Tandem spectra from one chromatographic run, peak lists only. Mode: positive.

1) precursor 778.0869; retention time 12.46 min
mz = [80.9475, 87.0446, 184.0504, 184.8853, 186.1348, 234.1845, 235.1588, 241.9541, 282.8041, 301.7858, 441.2963, 442.3040, 457.3170, 693.9936, 695.0008, 736.0299, 774.6064, 778.0930];
rel = [14, 28, 14, 18, 25, 15, 14, 15, 14, 13, 48, 23, 15, 100, 39, 29, 21, 38];

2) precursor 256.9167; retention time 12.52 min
mz = [115.9649, 128.0963, 172.9857, 195.0810, 197.0393, 199.0718, 212.8852, 233.9016, 234.2579, 235.8714, 236.9024, 240.9677, 246.9087, 251.8768, 251.9166, 253.9061, 255.1197, 255.2556];
rel = [100, 80, 62, 71, 60, 51, 44, 36, 29, 36, 36, 29, 60, 51, 44, 27, 71, 69];

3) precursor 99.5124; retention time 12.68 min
mz = [74.9375, 88.0039, 97.0093, 98.0052];
rel = [10, 11, 100, 26];

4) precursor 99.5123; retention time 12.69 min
mz = [78.9997, 88.0020, 92.9473, 97.0097, 98.0059];
rel = [14, 9, 8, 100, 37];

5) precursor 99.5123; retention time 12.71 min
mz = [88.0045, 89.0034, 94.9437, 97.0083, 98.0059];
rel = [42, 9, 6, 100, 13];

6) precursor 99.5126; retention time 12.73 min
mz = [79.0015, 88.0053, 89.0011, 92.9471, 95.9411, 97.0101, 97.1310];
rel = [8, 12, 15, 12, 5, 100, 5];

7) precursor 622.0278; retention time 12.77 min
mz = [80.9445, 184.8882, 190.9074, 210.9880, 257.1449, 277.9070, 287.9083, 287.9439, 290.9310, 311.0999, 378.8180, 472.3325, 589.3922, 618.9006, 619.3665, 619.4480, 620.3712, 622.0292];
rel = [10, 8, 8, 8, 9, 14, 8, 10, 10, 10, 14, 10, 8, 16, 100, 12, 26, 67];

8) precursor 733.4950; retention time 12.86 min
mz = [87.0422, 99.0774, 117.0925, 200.1257, 235.1598, 371.2611, 498.3546, 681.4834, 710.4906, 710.8294, 710.9827, 711.4646, 712.4890, 730.4538, 731.0164, 731.2106, 731.5198, 733.4924];
rel = [6, 4, 5, 3, 2, 2, 2, 5, 2, 4, 5, 4, 3, 3, 12, 3, 10, 100];

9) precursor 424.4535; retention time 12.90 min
mz = [91.0534, 99.1083, 117.9769, 140.0681, 200.1983, 212.8273, 216.0219, 226.2554, 242.2841, 282.2751, 286.2668, 344.7864, 354.9120, 395.2230, 400.7721, 410.3191, 412.2545, 424.4505];
rel = [4, 5, 4, 5, 5, 9, 6, 5, 4, 4, 5, 4, 4, 7, 4, 4, 5, 100];

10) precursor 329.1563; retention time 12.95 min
mz = [90.9753, 117.9569, 119.9547, 162.9055, 184.8159, 195.8744, 228.8906, 237.8933, 242.8401, 251.0428, 258.8808, 263.8850, 265.0164, 265.8831, 281.9035, 302.1862, 327.3592, 329.1582];
rel = [17, 14, 13, 11, 15, 14, 13, 16, 12, 13, 22, 24, 12, 18, 36, 13, 13, 100];

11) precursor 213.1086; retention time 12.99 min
mz = [84.0658, 130.0779, 130.0871, 133.9303, 153.1274, 153.1559, 170.1874, 188.9381, 189.0018, 195.1261, 213.1098];
rel = [15, 14, 19, 10, 11, 11, 10, 13, 5, 12, 100];

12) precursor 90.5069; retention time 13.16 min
mz = [88.0018, 90.5071];
rel = [100, 43];

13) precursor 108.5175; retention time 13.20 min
mz = [88.0047, 89.0071, 96.0061, 97.0088, 97.9654, 98.0135, 101.0109, 106.0127];
rel = [25, 14, 9, 41, 10, 100, 12, 22];

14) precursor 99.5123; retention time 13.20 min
mz = [88.0044, 97.0096, 98.0070];
rel = [18, 100, 11];

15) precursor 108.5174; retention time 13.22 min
mz = [88.0050, 89.0008, 89.9503, 97.0104, 98.0139, 98.1111, 99.9611, 100.0155, 102.9570, 106.0149];
rel = [21, 5, 6, 32, 100, 8, 8, 8, 6, 38];

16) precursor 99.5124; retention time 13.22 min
mz = [88.0054, 97.0097, 98.0077];
rel = [47, 100, 21];

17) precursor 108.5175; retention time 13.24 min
mz = [86.0048, 87.0049, 88.0043, 89.9477, 97.0129, 98.0138, 106.0137];
rel = [5, 14, 4, 7, 5, 100, 16];

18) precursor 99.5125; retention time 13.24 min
mz = [88.0046, 88.9978, 92.9485, 97.0097, 98.0080];
rel = [36, 4, 4, 100, 9];

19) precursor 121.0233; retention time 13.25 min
mz = [78.9291, 83.9953, 88.0096, 91.0006, 92.9040, 96.9402, 96.9575, 97.0641, 97.9991, 107.0142, 109.0199, 111.0229, 112.0188, 114.9787, 115.9636, 117.9583, 118.0195, 119.0203];
rel = [28, 25, 27, 24, 29, 25, 20, 20, 21, 26, 30, 100, 49, 66, 17, 20, 37, 69];

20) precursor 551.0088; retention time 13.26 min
mz = [95.0113, 117.9593, 133.9727, 135.9325, 321.9488, 439.9982, 454.9359, 526.9924, 527.4920, 527.9971, 528.4891, 528.9927, 529.5006, 536.9982, 537.4968, 537.9937, 538.5043, 539.4985];
rel = [13, 9, 12, 8, 9, 8, 9, 22, 10, 37, 14, 8, 10, 100, 36, 17, 9, 27];

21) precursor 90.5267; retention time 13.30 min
mz = [74.9358, 79.0174, 79.1046, 80.9328, 87.0061, 87.9661, 88.0044, 88.0229];
rel = [4, 47, 7, 8, 72, 7, 49, 100];

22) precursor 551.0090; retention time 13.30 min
mz = [95.0102, 115.9642, 117.9620, 133.9758, 232.8564, 442.4736, 480.9542, 526.4979, 526.9963, 527.4788, 527.9922, 528.4786, 536.9951, 537.4976, 537.9951, 538.5031, 539.4937, 540.0043];
rel = [16, 25, 12, 24, 12, 13, 14, 21, 30, 22, 87, 18, 100, 23, 17, 13, 37, 17];

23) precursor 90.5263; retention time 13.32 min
mz = [77.9971, 79.0199, 84.9473, 86.9883, 87.0040, 88.0054, 88.0235, 88.0498, 89.0018, 89.0257];
rel = [6, 34, 6, 5, 29, 35, 100, 5, 5, 4];

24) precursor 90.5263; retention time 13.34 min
mz = [77.0145, 79.0181, 87.0053, 88.0038, 88.0232, 89.0055];
rel = [10, 26, 43, 33, 100, 12];

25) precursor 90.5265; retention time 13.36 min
mz = [78.9974, 79.0169, 84.0071, 87.0044, 88.0239, 89.0012, 89.0176];
rel = [8, 37, 5, 52, 100, 5, 6];

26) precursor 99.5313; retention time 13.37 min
mz = [78.9930, 79.0152, 87.0041, 88.0043, 88.0244, 89.9536, 90.9452, 93.0001, 96.0099, 97.0087, 97.0286, 97.9897, 98.0070];
rel = [5, 7, 72, 26, 35, 6, 10, 5, 52, 100, 48, 7, 24];

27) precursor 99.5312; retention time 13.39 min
mz = [79.0015, 87.0038, 88.0035, 88.0215, 89.0030, 90.9470, 95.0088, 96.0099, 96.9085, 97.0091, 97.0290, 97.9902, 98.0095];
rel = [7, 85, 41, 32, 17, 11, 9, 87, 7, 100, 61, 8, 13];

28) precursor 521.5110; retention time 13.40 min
mz = [178.9961, 244.9061, 404.0336, 419.8346, 450.7688, 456.8531, 458.5021, 460.4951, 467.3336, 476.2335, 477.3120, 481.7906, 482.2434, 486.4987, 498.4965, 507.4962, 509.9975, 516.5078];
rel = [11, 13, 14, 20, 13, 13, 14, 12, 13, 14, 12, 14, 14, 12, 100, 60, 22, 17];

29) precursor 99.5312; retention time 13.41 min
mz = [74.9362, 78.0001, 87.0040, 88.0212, 90.9506, 91.0266, 95.9415, 96.0098, 97.0087, 97.0267, 97.0961, 98.0061, 98.0246];
rel = [7, 10, 69, 39, 8, 9, 6, 100, 78, 16, 8, 18, 13];

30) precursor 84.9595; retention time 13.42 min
mz = [84.9599];
rel = [100];

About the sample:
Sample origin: Mus musculus
Instrument: maXis
This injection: material: urine; treatment: saline, no Streptococcus
Data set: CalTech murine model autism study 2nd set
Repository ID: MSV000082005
